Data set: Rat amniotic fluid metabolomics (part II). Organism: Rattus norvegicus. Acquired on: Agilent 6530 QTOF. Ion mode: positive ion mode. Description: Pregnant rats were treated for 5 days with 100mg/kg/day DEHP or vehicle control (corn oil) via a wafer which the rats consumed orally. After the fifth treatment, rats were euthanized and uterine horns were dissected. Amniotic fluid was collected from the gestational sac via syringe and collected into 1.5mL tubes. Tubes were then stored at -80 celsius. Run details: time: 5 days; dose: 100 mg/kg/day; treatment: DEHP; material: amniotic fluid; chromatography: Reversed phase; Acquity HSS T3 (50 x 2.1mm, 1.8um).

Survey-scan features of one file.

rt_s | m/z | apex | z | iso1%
914 | 140.071 | 1.9e3 | - | -
914 | 151.039 | 1.9e3 | - | -
915 | 186.988 | 3.1e3 | - | -
916 | 307.093 | 2.4e3 | - | -
917 | 255.157 | 3.2e3 | 1 | 14
917 | 129.028 | 2.0e3 | - | -
918 | 140.988 | 2.8e3 | - | -
921 | 142.967 | 6.6e3 | - | -
922 | 170.990 | 2.3e3 | - | -
923 | 140.993 | 2.8e3 | - | -
927 | 317.136 | 4.8e3 | 1 | 17
927 | 200.025 | 2.6e3 | - | -
927 | 369.205 | 8.9e3 | 1 | 23
927 | 348.224 | 2.2e3 | - | -
927 | 214.918 | 2.1e3 | - | -
927 | 251.163 | 1.9e3 | - | -
928 | 347.222 | 8.1e3 | 1 | 24
928 | 315.135 | 4.5e3 | 1 | 25
928 | 337.114 | 2.1e3 | 1 | 23
928 | 136.041 | 2.0e3 | - | -
929 | 173.976 | 2.0e3 | - | -
931 | 129.027 | 2.3e3 | - | -
932 | 265.177 | 3.9e3 | - | -
934 | 273.110 | 2.5e3 | - | -
935 | 186.989 | 3.4e3 | - | -
936 | 200.026 | 2.2e3 | - | -
937 | 214.917 | 2.0e3 | - | -
937 | 173.976 | 1.9e3 | - | -
939 | 315.136 | 6.9e3 | 1 | 22
940 | 337.116 | 3.6e3 | 1 | 23
943 | 151.036 | 2.5e3 | - | -
944 | 168.016 | 2.1e3 | - | -
944 | 168.984 | 3.8e3 | - | -
945 | 315.137 | 3.0e3 | - | -
945 | 136.042 | 1.9e3 | - | -
945 | 140.990 | 3.0e3 | - | -
945 | 139.967 | 2.8e3 | - | -
946 | 261.098 | 2.2e3 | - | -
947 | 83.086 | 1.9e3 | - | -
948 | 174.044 | 1.1e4 | 2 | 19
